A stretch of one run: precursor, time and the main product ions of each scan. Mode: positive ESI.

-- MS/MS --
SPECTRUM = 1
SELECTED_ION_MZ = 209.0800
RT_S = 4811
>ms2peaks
192.1201	109,
191.1862	999,
168.0042	26,
167.1018	463,
165.1940	69,
153.1759	66,
150.1886	20,
149.1146	904,
139.1219	30,
138.1436	42

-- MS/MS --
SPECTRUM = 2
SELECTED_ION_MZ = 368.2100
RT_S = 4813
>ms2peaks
352.3948	50,
350.4238	999,
333.4109	118,
318.2374	41,
312.7149	108,
306.6989	53,
288.2782	42,
283.1849	160,
266.3152	65,
251.2741	64,
247.3001	54,
227.1113	58,
207.2489	34,
200.1146	45,
183.1189	49,
133.0976	43

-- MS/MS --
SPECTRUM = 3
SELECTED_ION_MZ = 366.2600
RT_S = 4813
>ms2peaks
348.3239	267,
348.2115	179,
348.1717	175,
320.2943	201,
284.2956	213,
281.1160	180,
276.7247	180,
268.3004	213,
204.9950	154,
178.1370	200,
160.0565	157,
154.1197	999,
140.9572	170,
111.1164	224,
109.1007	192,
106.9130	233

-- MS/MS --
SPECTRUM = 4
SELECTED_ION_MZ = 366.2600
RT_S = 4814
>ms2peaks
348.3417	999,
332.3080	87,
330.3468	94,
325.3321	58,
323.3217	88,
322.3425	97,
310.3137	91,
309.1601	236,
308.2921	169,
303.2223	65,
282.3195	43,
281.2983	44,
278.8155	59,
266.2960	30,
248.2661	53,
212.2230	59,
207.1552	40,
195.2015	31,
171.1885	37,
164.1565	36,
146.0916	33

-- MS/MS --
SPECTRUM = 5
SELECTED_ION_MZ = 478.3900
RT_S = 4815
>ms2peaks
437.8636	33,
436.8602	31,
419.8525	999,
418.8556	303,
360.8387	275,
359.8435	61,
322.9145	346,
304.9040	171,
263.9003	35,
167.9933	30,
123.1172	45,
109.1013	25,
102.1279	73,
95.0854	27

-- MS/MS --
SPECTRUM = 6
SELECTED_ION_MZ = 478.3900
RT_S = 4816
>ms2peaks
463.0672	69,
462.2378	116,
461.4887	999,
459.8242	469,
447.6788	92,
446.9633	87,
441.7724	110,
437.4023	84,
435.4995	152,
421.4680	139,
420.4224	557,
419.2854	372,
418.4662	340,
408.6698	66,
405.4137	158,
404.4544	83,
394.1804	298,
393.3555	251,
361.0602	250,
359.7320	70,
349.4275	108,
179.2002	103

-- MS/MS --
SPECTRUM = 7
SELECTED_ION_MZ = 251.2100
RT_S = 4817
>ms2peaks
235.2321	45,
234.2963	483,
233.2925	999,
215.2713	97,
210.2149	68,
209.2382	161,
207.2453	37,
205.2576	29,
195.1873	111,
194.2407	976,
176.0878	29,
175.1758	127,
174.2029	33,
169.1528	71,
163.2111	34,
155.0850	65,
147.1199	23,
128.9892	29,
127.0723	48,
124.1596	388,
117.1309	140,
107.8645	58

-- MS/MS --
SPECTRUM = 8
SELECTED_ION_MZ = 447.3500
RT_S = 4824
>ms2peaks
438.8396	36,
431.2480	477,
430.3887	153,
419.4790	30,
405.6973	20,
403.3514	26,
401.6827	42,
390.2555	38,
389.3514	67,
388.2969	80,
387.3820	138,
363.1468	54,
362.1536	36,
307.2326	350,
289.2197	999,
288.0497	46,
275.3383	40,
253.1994	20,
235.2618	47,
141.9576	37,
141.1111	627

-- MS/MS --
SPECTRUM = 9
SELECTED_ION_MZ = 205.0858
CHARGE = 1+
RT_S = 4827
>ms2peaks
205.0848	50,
187.2139	359,
177.1072	482,
164.0613	74,
163.1434	911,
149.1823	999,
147.1952	86,
139.1042	130,
109.1176	95

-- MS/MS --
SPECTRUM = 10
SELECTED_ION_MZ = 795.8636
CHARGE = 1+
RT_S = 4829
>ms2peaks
678.7471	33,
664.7318	999,
646.7225	61,
352.3936	148,
132.1382	148,
118.1230	29

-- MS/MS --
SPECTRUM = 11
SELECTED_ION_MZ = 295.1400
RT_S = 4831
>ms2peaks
279.2342	280,
239.1865	999,
235.2607	658,
225.0349	236,
208.2338	203,
175.8566	272,
141.1078	548,
135.0949	261,
114.0197	184

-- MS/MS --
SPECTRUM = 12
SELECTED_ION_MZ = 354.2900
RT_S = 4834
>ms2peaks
337.3615	325,
294.3170	32,
175.8789	32,
175.1740	792,
103.1050	999

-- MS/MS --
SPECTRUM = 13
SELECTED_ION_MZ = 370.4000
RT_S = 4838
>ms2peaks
354.2379	224,
329.2713	999,
328.3829	730,
327.2346	386,
324.2682	241,
313.2943	392,
312.3129	294,
311.1665	439,
310.3645	823,
309.2549	491,
286.2000	364,
285.2503	871,
284.3224	254,
282.3379	249,
268.9383	534,
267.3282	366,
239.2839	221,
231.2521	233,
227.2240	878,
219.9188	287,
195.1084	847,
189.2177	251

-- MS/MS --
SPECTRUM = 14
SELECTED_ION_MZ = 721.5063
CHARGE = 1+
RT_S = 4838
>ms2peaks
702.7930	26,
578.1441	20,
542.5398	21,
469.1910	27,
402.7735	21,
388.4178	20,
345.6795	23,
314.9660	24,
275.1624	20,
185.0768	93,
184.0731	999,
146.9819	26,
111.9645	23,
109.1005	27

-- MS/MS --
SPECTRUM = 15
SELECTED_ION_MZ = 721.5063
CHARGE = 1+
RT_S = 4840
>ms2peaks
706.0302	144,
704.8961	810,
703.8027	999,
702.8430	739,
690.8940	112,
686.7299	132,
686.0070	137,
677.8066	182,
663.8876	280,
662.8254	323,
661.3153	298,
650.0300	109,
637.3279	206,
636.2195	307,
623.8689	242,
606.6711	144,
597.8097	288,
595.5713	505,
580.8499	105,
574.9837	208,
572.4758	101,
533.7708	150

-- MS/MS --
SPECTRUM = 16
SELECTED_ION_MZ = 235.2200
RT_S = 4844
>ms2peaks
218.2134	49,
217.2364	161,
193.1710	173,
192.2047	28,
179.1058	36,
178.1838	184,
175.1615	61,
165.1881	21,
138.1759	205,
132.1466	84,
118.1468	999

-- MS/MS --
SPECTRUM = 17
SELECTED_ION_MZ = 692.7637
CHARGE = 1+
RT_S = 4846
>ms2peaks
676.9127	84,
675.9731	924,
675.0005	999,
662.9906	54,
635.0406	102,
633.8736	55,
632.9728	81,
607.5192	151,
352.6966	64

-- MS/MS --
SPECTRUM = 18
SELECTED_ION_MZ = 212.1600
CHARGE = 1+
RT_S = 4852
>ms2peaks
169.0165	87,
156.1738	21,
154.1777	999,
153.1731	633,
152.1649	528,
148.1966	22,
142.0378	53,
141.1344	139,
138.1259	62,
126.1044	614,
113.1337	279,
108.0523	31

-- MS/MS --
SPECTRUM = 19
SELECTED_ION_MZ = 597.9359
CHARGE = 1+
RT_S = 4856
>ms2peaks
590.0098	83,
581.6340	572,
580.6476	999,
579.6489	592,
577.3596	83,
561.8907	118,
553.6609	114,
540.4148	246,
539.2587	164,
538.2477	418,
537.4988	191,
535.4268	82,
521.6949	101,
514.8304	139,
513.3639	180,
512.4579	109,
478.6604	82,
455.1223	92,
442.8046	103,
409.3852	110,
379.4128	78,
340.2299	134

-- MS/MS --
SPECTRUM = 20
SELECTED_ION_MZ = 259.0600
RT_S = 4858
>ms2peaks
257.3145	83,
242.2686	117,
241.2169	999,
240.2858	179,
231.2510	126,
229.2607	241,
217.2628	252,
213.2241	68,
203.2603	90,
202.2466	286,
201.2208	194,
200.2314	534,
199.2069	593,
185.9542	70,
185.2210	502,
184.0223	55,
179.2253	86,
174.2232	31,
170.1593	51,
163.0944	39,
162.2046	777,
115.0568	37

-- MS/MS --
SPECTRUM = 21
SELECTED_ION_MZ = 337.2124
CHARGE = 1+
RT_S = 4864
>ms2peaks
320.3682	999,
318.1973	134,
292.2881	138,
281.3434	135,
279.3269	529,
278.3374	465,
275.2872	201,
269.3181	133,
266.2308	150,
250.7975	300,
222.1223	180,
221.2153	165,
218.9113	119,
209.1093	119,
183.0419	400,
179.1887	304,
163.1770	211,
140.0484	148,
132.9525	113,
100.1201	107

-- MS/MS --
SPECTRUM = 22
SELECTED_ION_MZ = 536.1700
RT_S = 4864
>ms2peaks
503.1071	90,
476.8700	999,
476.7553	48,
451.8622	148,
434.8600	81,
433.8510	59,
417.8570	440,
415.0365	511,
359.0289	151,
358.8443	101,
344.9766	126,
341.0175	68,
322.9148	94,
320.9194	173,
302.9084	81,
299.0617	982,
281.0511	538,
239.0951	49,
223.0634	77,
221.0842	100,
167.0553	132,
149.0449	369

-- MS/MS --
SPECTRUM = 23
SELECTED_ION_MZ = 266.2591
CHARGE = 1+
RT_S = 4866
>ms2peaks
248.2583	370,
224.2269	45,
223.2617	59,
210.0233	59,
209.2504	999,
208.2232	211,
207.2613	74,
206.2296	89,
194.2404	856,
181.0513	82,
168.0641	93,
167.1946	878,
155.0340	49,
154.1707	185,
151.1369	106

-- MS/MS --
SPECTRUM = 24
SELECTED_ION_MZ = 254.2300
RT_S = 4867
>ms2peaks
238.0498	80,
227.2391	115,
209.2310	99,
198.1162	199,
183.2311	130,
169.1846	202,
151.1596	96,
139.1639	999,
137.0244	119

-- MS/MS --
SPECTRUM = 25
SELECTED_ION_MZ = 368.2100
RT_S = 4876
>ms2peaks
351.3691	89,
349.8128	51,
332.3755	24,
326.4019	33,
323.6581	34,
310.3066	40,
309.3589	40,
283.3212	21,
132.1771	999

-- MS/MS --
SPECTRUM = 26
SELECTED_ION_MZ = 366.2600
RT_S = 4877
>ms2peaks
349.3978	745,
334.8405	230,
330.3963	301,
324.3566	314,
322.3508	339,
320.3450	80,
313.2827	98,
310.3123	217,
309.3616	285,
306.3131	999,
305.2641	84,
294.3467	251,
279.3259	100,
278.3423	87,
268.3103	169,
180.9912	79,
126.1672	152

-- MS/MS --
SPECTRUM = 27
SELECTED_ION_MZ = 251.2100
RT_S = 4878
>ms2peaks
235.1283	75,
215.2227	288,
209.2418	400,
195.2210	260,
191.2091	999,
181.2314	132,
176.0610	86,
175.0789	628,
154.8914	268,
149.1172	194,
134.1631	108,
125.1247	118,
113.9047	72,
111.0793	109,
109.1416	94,
108.1423	79

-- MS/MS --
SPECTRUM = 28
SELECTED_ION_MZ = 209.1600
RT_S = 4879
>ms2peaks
192.1708	109,
191.0787	999,
167.1263	443,
165.1495	27,
153.0665	49,
152.1250	240,
149.8697	28,
149.0522	624,
137.1107	37,
121.0373	33

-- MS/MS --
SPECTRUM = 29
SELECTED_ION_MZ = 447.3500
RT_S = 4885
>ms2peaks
431.2901	435,
430.4211	148,
429.4779	337,
412.4781	22,
411.4408	60,
390.4619	26,
389.3508	74,
388.4258	56,
387.3606	69,
363.2458	30,
362.1783	55,
343.1861	22,
307.9162	36,
307.2819	354,
290.1401	46,
289.1678	999,
149.1240	80,
141.1349	639,
99.1228	183

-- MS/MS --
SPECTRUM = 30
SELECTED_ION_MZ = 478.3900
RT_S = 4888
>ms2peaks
437.8605	23,
436.8542	23,
419.8523	999,
418.8551	258,
394.8432	26,
360.8387	301,
359.8402	43,
322.9144	303,
304.9038	175,
263.9021	40,
167.9936	25,
123.1165	29,
109.1012	21,
102.1277	62,
95.0860	29

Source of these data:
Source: Homo sapiens
Instrument: LTQ Orbitrap Velos
Sample: treatment: mock infection; material: primary human airway epithelial cells; method: lipidomics LC-MS/MS positive mode, HSS T3 column, LTQ Orbitrap Velos; time: 36 h
Project: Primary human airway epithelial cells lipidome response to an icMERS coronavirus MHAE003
